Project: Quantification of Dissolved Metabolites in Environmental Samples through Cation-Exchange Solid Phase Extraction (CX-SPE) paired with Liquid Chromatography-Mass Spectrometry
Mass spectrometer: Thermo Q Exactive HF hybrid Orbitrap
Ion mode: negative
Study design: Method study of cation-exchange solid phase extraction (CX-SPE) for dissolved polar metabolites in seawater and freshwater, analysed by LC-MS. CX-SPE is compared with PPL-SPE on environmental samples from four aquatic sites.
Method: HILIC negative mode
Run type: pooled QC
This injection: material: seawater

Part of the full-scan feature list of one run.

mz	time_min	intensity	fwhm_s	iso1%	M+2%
68.024	1.22	3.9e4	9	-	-
61.027	1.25	7.2e4	26	-	-
210.932	1.27	4.6e4	27	-	-
208.934	1.29	9.2e4	86	-	-
103.039	1.30	4.0e4	63	-	-
265.148	1.32	9.3e4	16	-	-
100.960	1.33	4.8e4	84	-	-
96.019	1.33	3.7e4	17	-	-
252.088	1.36	1.3e5	9	-	-
421.112	1.36	1.3e5	9	-	-
212.130	1.36	8.2e4	11	-	-
61.998	1.36	7.5e4	32	-	-
265.157	1.36	4.8e4	26	-	-
393.010	1.36	3.8e4	70	-	-
288.059	1.36	3.8e4	9	-	-
61.001	1.38	2.4e5	6	-	-
165.040	1.38	1.5e5	9	-	-
167.053	1.38	1.2e5	19	-	-
251.096	1.38	1.2e5	6	-	-
247.137	1.38	1.1e5	6	-	-
149.027	1.38	6.5e4	7	-	-
223.028	1.38	6.1e4	7	-	-
261.114	1.40	7.8e4	13	-	-
168.989	1.40	6.0e4	5	-	-
298.072	1.40	4.6e4	4	-	-
256.021	1.40	4.4e4	7	-	-
171.831	1.40	3.6e4	23	-	-
255.026	1.41	1.9e5	6	-	-
224.056	1.41	1.7e5	7	-	-
281.119	1.41	1.1e5	8	-	-
247.097	1.41	9.5e4	13	-	-
195.139	1.41	6.0e4	12	-	-
351.037	1.41	4.5e4	6	-	-
295.098	1.41	4.2e4	7	-	-
159.030	1.41	3.7e4	24	-	-
326.086	1.43	2.8e5	9	20	-
209.154	1.43	1.5e5	10	-	-
237.091	1.43	1.1e5	9	-	-
277.145	1.43	9.1e4	10	-	-
269.140	1.43	8.8e4	5	-	-
193.086	1.43	8.4e4	11	-	-
139.050	1.43	7.4e4	11	-	-
110.043	1.43	7.2e4	12	-	-
301.108	1.43	6.4e4	11	-	-
315.070	1.43	6.4e4	7	-	-
271.134	1.43	6.1e4	7	-	-
247.061	1.43	5.8e4	9	-	-
303.124	1.43	5.5e4	7	-	-
233.020	1.43	5.4e4	6	-	-
297.114	1.43	5.2e4	8	-	-
287.093	1.43	5.2e4	6	-	-
249.150	1.43	5.0e4	7	-	-
241.218	1.43	4.8e4	20	-	-
178.073	1.43	4.7e4	6	-	-
241.145	1.43	3.8e4	10	-	-
285.271	1.43	3.8e4	6	-	-
164.057	1.43	3.7e4	6	-	-
237.129	1.44	2.9e5	5	-	-
253.145	1.44	2.4e5	11	22	-
255.103	1.44	2.3e5	6	-	-
185.154	1.44	2.1e5	8	-	-
278.119	1.44	1.7e5	7	-	-
227.990	1.44	1.5e5	9	-	-
224.093	1.44	1.4e5	17	-	-
257.118	1.44	1.0e5	12	-	-
238.132	1.44	8.5e4	5	-	-
231.102	1.44	8.3e4	10	-	-
287.129	1.44	7.7e4	10	-	-
235.113	1.44	6.6e4	8	-	-
271.098	1.44	6.2e4	10	-	-
233.082	1.44	6.2e4	9	-	-
217.123	1.44	5.9e4	6	-	-
281.082	1.44	5.5e4	7	-	-
229.123	1.44	5.4e4	7	-	-
313.145	1.44	5.4e4	9	-	-
285.113	1.44	5.4e4	7	-	-
229.017	1.44	4.6e4	5	-	-
313.109	1.44	4.5e4	7	-	-
269.118	1.44	4.0e4	9	-	-
289.054	1.44	4.0e4	5	-	-
313.079	1.44	4.0e4	9	-	-
99.044	1.44	3.9e4	11	-	-
92.032	1.46	8.4e4	14	-	-
134.059	1.46	6.4e4	21	-	-
197.083	1.46	4.0e4	7	-	-
176.094	1.46	3.8e4	6	-	-
180.077	1.46	3.7e4	8	-	-
108.019	1.48	1.4e5	12	-	-
213.149	1.48	1.3e5	10	-	-
281.151	1.48	1.3e5	7	-	-
104.024	1.48	8.1e4	11	-	-
277.108	1.48	7.1e4	8	-	-
94.040	1.48	5.8e4	11	-	-
279.103	1.48	5.7e4	5	-	-
66.017	1.48	5.4e4	17	-	-
251.107	1.48	5.0e4	6	-	-
209.097	1.49	1.9e5	8	-	-
210.023	1.49	1.8e5	6	-	-
217.086	1.49	1.0e5	6	-	-
279.033	1.49	9.5e4	6	-	-
207.066	1.49	7.5e4	6	-	-
123.901	1.49	7.3e4	65	-	-
329.050	1.49	7.1e4	6	-	-
303.034	1.49	7.1e4	5	-	-
76.003	1.49	6.8e4	6	-	-
259.134	1.49	6.1e4	8	-	-
235.098	1.49	5.4e4	7	-	-
297.078	1.49	5.3e4	5	-	-
279.124	1.49	5.2e4	6	-	-
162.982	1.49	4.0e4	8	-	-
90.009	1.51	2.9e5	15	-	-
122.035	1.51	2.9e5	26	-	-
144.056	1.51	2.9e5	17	-	-
173.118	1.51	2.0e5	6	-	-
102.055	1.51	1.4e5	147	-	-
196.025	1.51	1.3e5	19	-	-
243.103	1.51	1.3e5	10	-	-
259.098	1.51	1.1e5	10	-	-
225.089	1.51	1.0e5	10	-	-
142.040	1.51	7.7e4	23	-	-
228.089	1.51	7.3e4	16	-	-
151.062	1.51	7.3e4	9	-	-
219.066	1.51	7.2e4	7	-	-
261.077	1.51	4.7e4	9	-	-
182.047	1.51	4.4e4	13	-	-
170.027	1.51	4.0e4	6	-	-
221.082	1.52	2.4e5	7	-	-
193.050	1.52	1.4e5	11	-	-
269.082	1.52	1.4e5	11	-	-
212.018	1.52	1.2e5	22	-	-
308.027	1.52	9.7e4	5	-	-
133.059	1.52	8.1e4	15	-	-
215.082	1.52	5.9e4	7	-	-
199.134	1.54	1.5e5	7	-	-
306.880	1.54	1.5e5	5	-	-
197.020	1.54	1.4e5	7	-	-
161.046	1.54	1.1e5	19	-	-
164.046	1.54	1.1e5	10	-	-
78.918	1.54	8.0e4	23	-	-
148.062	1.54	7.9e4	20	-	-
165.055	1.56	2.8e5	8	-	-
162.067	1.56	2.7e5	15	-	-
138.066	1.56	2.4e5	23	-	-
129.988	1.56	2.3e5	8	-	-
267.067	1.56	2.1e5	5	-	-
121.040	1.56	2.0e5	27	-	-
272.024	1.56	2.0e5	5	-	-
215.165	1.56	1.6e5	4	-	-
287.039	1.56	1.6e5	9	-	-
203.071	1.56	1.3e5	9	-	-
84.008	1.56	1.2e5	61	-	-
179.071	1.56	1.1e5	8	-	-
229.086	1.56	9.1e4	6	-	-
138.019	1.57	2.7e5	12	-	-
253.051	1.57	1.5e5	7	-	-
61.036	1.57	1.2e5	11	-	-
201.113	1.57	1.2e5	13	-	-
203.108	1.57	9.8e4	9	-	-
191.107	1.57	9.2e4	6	-	-
156.066	1.57	7.8e4	4	-	-
189.091	1.57	7.3e4	13	-	-
169.123	1.57	6.1e4	9	-	-
172.062	1.59	2.9e5	19	-	-
89.013	1.59	2.8e5	10	-	-
61.017	1.59	2.8e5	21	-	-
198.078	1.59	2.6e5	10	-	-
212.878	1.59	2.5e5	11	-	-
173.083	1.59	2.5e5	16	-	-
189.078	1.59	2.5e5	19	-	-
211.000	1.59	2.4e5	6	-	-
190.073	1.59	2.1e5	12	-	-
173.046	1.59	2.0e5	17	-	-
133.040	1.59	1.9e5	14	-	-
135.067	1.59	1.8e5	29	-	-
119.024	1.59	1.6e5	21	-	-
160.051	1.59	1.5e5	12	-	-
184.062	1.59	1.5e5	20	-	-
159.102	1.59	1.5e5	9	-	-
61.027	1.59	1.4e5	28	-	-
226.010	1.59	1.4e5	9	-	-
200.094	1.59	1.3e5	18	-	-
135.055	1.59	1.3e5	20	-	-
146.097	1.59	1.3e5	10	-	-
227.093	1.59	1.2e5	10	-	-
152.046	1.59	1.2e5	11	-	-
203.093	1.59	1.1e5	11	-	-
117.045	1.59	1.1e5	14	-	-
165.077	1.59	1.0e5	35	-	-
108.039	1.59	9.0e4	13	-	-
164.082	1.59	9.0e4	28	-	-
283.639	1.60	2.7e5	15	-	-
283.629	1.60	2.0e5	14	-	-
63.961	1.60	1.8e5	10	-	-
177.055	1.60	1.4e5	18	-	-
91.980	1.60	1.0e5	13	-	-
64.969	1.60	9.7e4	9	-	-
227.057	1.60	8.4e4	17	-	-
129.055	1.60	7.1e4	18	-	-
262.055	1.62	2.8e5	6	-	-
116.933	1.62	2.4e5	127	-	-
230.013	1.62	2.2e5	6	-	-
250.037	1.62	1.9e5	123	-	-
174.078	1.62	1.2e5	14	-	-
149.027	1.62	1.2e5	8	-	-
227.133	1.62	1.2e5	11	-	-
175.076	1.62	1.2e5	8	-	-
95.060	1.62	8.9e4	7	-	-
158.046	1.62	8.5e4	25	-	-
135.044	1.62	8.5e4	7	-	-
92.049	1.64	2.4e5	33	-	-
79.956	1.64	2.3e5	54	-	-
87.008	1.64	2.3e5	143	-	-
185.082	1.64	1.8e5	9	-	-
135.035	1.64	1.7e5	11	-	-
162.078	1.64	1.7e5	19	-	-
251.071	1.64	1.6e5	11	-	-
153.037	1.64	1.3e5	5	-	-
211.067	1.64	1.2e5	9	-	-
245.082	1.64	8.4e4	15	-	-
164.035	1.64	6.9e4	27	-	-
238.108	1.65	2.4e5	155	-	-
80.011	1.65	2.0e5	30	-	-
227.129	1.65	1.8e5	16	-	-
196.065	1.65	1.1e5	95	-	-
180.066	1.65	9.0e4	8	-	-
119.034	1.65	6.6e4	49	-	-
242.176	1.67	2.9e5	9	-	-
198.059	1.67	2.7e5	8	-	-
239.140	1.67	1.6e5	29	-	-
80.916	1.67	1.0e5	17	-	-
211.276	1.68	2.8e5	11	-	-
167.053	1.68	1.5e5	27	-	-
168.102	1.68	9.2e4	5	-	-
61.116	1.70	2.5e5	9	-	-
205.087	1.70	2.1e5	12	-	-
381.204	1.70	1.7e5	11	-	-
225.056	1.70	1.6e5	8	-	-
235.122	1.70	1.3e5	101	-	-
215.082	1.70	9.5e4	7	-	-
149.009	1.70	7.5e4	8	-	-
197.082	1.70	6.5e4	16	-	-
181.050	1.72	2.9e5	8	-	-
212.019	1.72	1.9e5	6	-	-
201.981	1.72	1.7e5	6	-	-
191.071	1.72	1.6e5	17	-	-
248.054	1.72	1.3e5	6	-	-
184.108	1.72	5.8e4	10	-	-
312.172	1.72	4.9e4	9	-	-
145.086	1.73	2.2e5	6	-	-
193.087	1.73	1.1e5	8	-	-
155.107	1.73	1.0e5	11	-	-
161.060	1.73	6.3e4	20	-	-
101.035	1.73	4.6e4	44	-	-
225.023	1.75	1.9e5	5	-	-
229.073	1.75	1.2e5	8	-	-
118.029	1.75	8.0e4	6	-	-
191.035	1.75	7.8e4	7	-	-
229.087	1.75	7.6e4	5	-	-
195.102	1.75	6.2e4	8	-	-
171.831	1.75	5.8e4	17	-	-
221.154	1.75	5.3e4	6	-	-
103.039	1.75	4.0e4	8	-	-
420.171	1.75	4.0e4	11	-	-
163.076	1.76	2.6e5	7	-	-
227.108	1.76	1.5e5	12	-	-
172.105	1.76	9.3e4	10	-	-
242.013	1.76	8.3e4	4	-	-
188.939	1.76	5.7e4	8	-	-
167.107	1.76	5.2e4	7	-	-
300.980	1.76	5.2e4	8	-	-
196.061	1.78	2.4e5	7	-	-
185.027	1.78	2.3e5	6	-	-
227.002	1.78	1.9e5	10	-	-
213.015	1.78	1.7e5	7	-	-
226.995	1.78	1.6e5	13	-	-
232.968	1.78	1.5e5	6	-	-
227.093	1.78	1.1e5	44	-	-
187.039	1.78	8.4e4	6	-	-
170.101	1.78	7.1e4	10	-	-
233.154	1.78	5.7e4	7	-	-
146.054	1.78	4.5e4	8	-	-
211.097	1.78	4.1e4	9	-	-
166.957	1.78	4.0e4	7	-	-
115.050	1.78	3.8e4	8	-	-
117.928	1.78	3.7e4	8	-	-
171.048	1.79	2.0e5	6	-	-
207.012	1.79	1.3e5	7	-	-
234.965	1.79	7.6e4	4	-	-
182.046	1.79	7.4e4	11	-	-
164.082	1.79	7.0e4	8	-	-
228.160	1.79	6.6e4	7	-	-
141.055	1.79	6.0e4	8	-	-
176.057	1.79	5.5e4	6	-	-
115.029	1.79	5.0e4	8	-	-
228.089	1.79	4.6e4	8	-	-
205.036	1.81	1.1e5	5	-	-
185.064	1.81	8.9e4	4	-	-
183.012	1.82	1.8e5	8	-	-
187.133	1.82	1.7e5	9	-	-
311.035	1.82	1.3e5	8	-	-
179.071	1.82	1.2e5	9	-	-
108.019	1.82	1.2e5	7	-	-
123.067	1.82	1.1e5	7	-	-
104.024	1.82	1.1e5	6	-	-
84.044	1.82	7.8e4	23	-	-
225.089	1.82	7.1e4	9	-	-
139.050	1.82	6.8e4	8	-	-
179.057	1.82	6.5e4	5	-	-
188.093	1.82	6.3e4	8	-	-
109.051	1.82	6.1e4	8	-	-
176.082	1.82	5.7e4	6	-	-
95.060	1.82	4.2e4	4	-	-
162.030	1.82	4.2e4	9	-	-
151.051	1.82	4.1e4	5	-	-
99.008	1.82	4.0e4	9	-	-
152.035	1.84	2.0e5	8	-	-
68.995	1.84	1.9e5	6	-	-
160.062	1.84	1.1e5	6	-	-
190.073	1.84	9.8e4	6	-	-
158.046	1.84	9.4e4	6	-	-
175.097	1.84	5.0e4	9	-	-
121.059	1.84	4.8e4	8	-	-
204.089	1.84	4.2e4	7	-	-
96.044	1.84	3.7e4	5	-	-
184.991	1.86	2.8e5	6	-	-
107.049	1.86	2.0e5	8	-	-
200.986	1.86	1.9e5	8	-	-
211.007	1.86	8.6e4	8	-	-
189.030	1.86	6.8e4	7	-	-
153.091	1.86	6.2e4	13	-	-
170.027	1.86	6.2e4	11	-	-
265.157	1.86	3.8e4	8	-	-
184.007	1.87	2.4e5	8	-	-
154.087	1.87	1.7e5	100	-	-
199.097	1.87	1.1e5	46	-	-
237.077	1.87	1.1e5	7	-	-
141.091	1.87	5.5e4	14	-	-
109.941	1.87	4.5e4	8	-	-
193.050	1.89	1.5e5	6	-	-
169.833	1.89	8.8e4	22	-	-
155.071	1.89	8.3e4	8	-	-
91.039	1.89	5.2e4	18	-	-
200.938	1.90	8.9e4	6	-	-
227.123	1.90	7.1e4	22	-	-
111.044	1.90	7.0e4	8	-	-
189.113	1.90	5.0e4	6	-	-
138.030	1.90	4.8e4	8	-	-
155.035	1.90	4.2e4	8	-	-
269.082	1.90	3.7e4	8	-	-
220.989	1.92	2.1e5	7	-	-
410.095	1.92	2.0e5	6	-	-
155.988	1.92	1.7e5	6	-	-
270.027	1.92	1.5e5	7	-	-
421.004	1.92	1.2e5	4	-	-
306.086	1.92	8.7e4	6	-	-
372.973	1.92	8.3e4	7	-	-
388.051	1.92	8.1e4	5	-	-
149.024	1.92	7.6e4	5	-	-
167.836	1.92	5.9e4	17	-	-
178.054	1.92	4.8e4	19	-	-
147.044	1.92	4.3e4	10	-	-
139.937	1.92	4.0e4	14	-	-
129.055	1.93	1.6e5	6	-	-
167.053	1.93	1.2e5	12	-	-
61.998	1.93	8.8e4	20	-	-
260.982	1.93	5.9e4	6	-	-
306.076	1.93	5.5e4	5	-	-
117.091	1.95	2.7e5	7	-	-
149.075	1.95	1.2e5	5	-	-
193.073	1.95	5.2e4	15	-	-
283.985	1.95	5.1e4	8	-	-
229.018	1.96	1.6e5	8	-	-
168.030	1.96	1.1e5	9	-	-
227.057	1.96	6.8e4	38	-	-
108.021	1.98	2.7e5	5	-	-
215.997	1.98	2.2e5	6	-	-
146.024	1.98	1.8e5	10	-	-
61.017	1.98	1.3e5	7	-	-
211.912	1.98	7.5e4	7	-	-
212.236	1.98	4.3e4	5	-	-
147.019	1.98	3.9e4	55	-	-
183.082	1.98	3.8e4	4	-	-
148.070	2.00	2.7e5	8	-	-
239.002	2.00	2.2e5	5	-	-
171.012	2.00	1.5e5	6	-	-
169.066	2.00	6.9e4	4	-	-
185.154	2.00	4.6e4	18	-	-
239.093	2.00	4.4e4	20	-	-
229.050	2.00	4.3e4	17	-	-
149.076	2.01	2.8e5	7	-	-
144.045	2.01	2.6e5	8	-	-
226.010	2.01	1.8e5	7	-	-
174.078	2.01	1.1e5	5	-	-
214.145	2.01	9.8e4	5	-	-
133.065	2.01	9.0e4	17	-	-
148.062	2.01	7.0e4	11	-	-
156.056	2.01	6.6e4	31	-	-
228.089	2.01	5.8e4	5	-	-
181.025	2.01	5.8e4	6	-	-
158.072	2.01	5.4e4	17	-	-
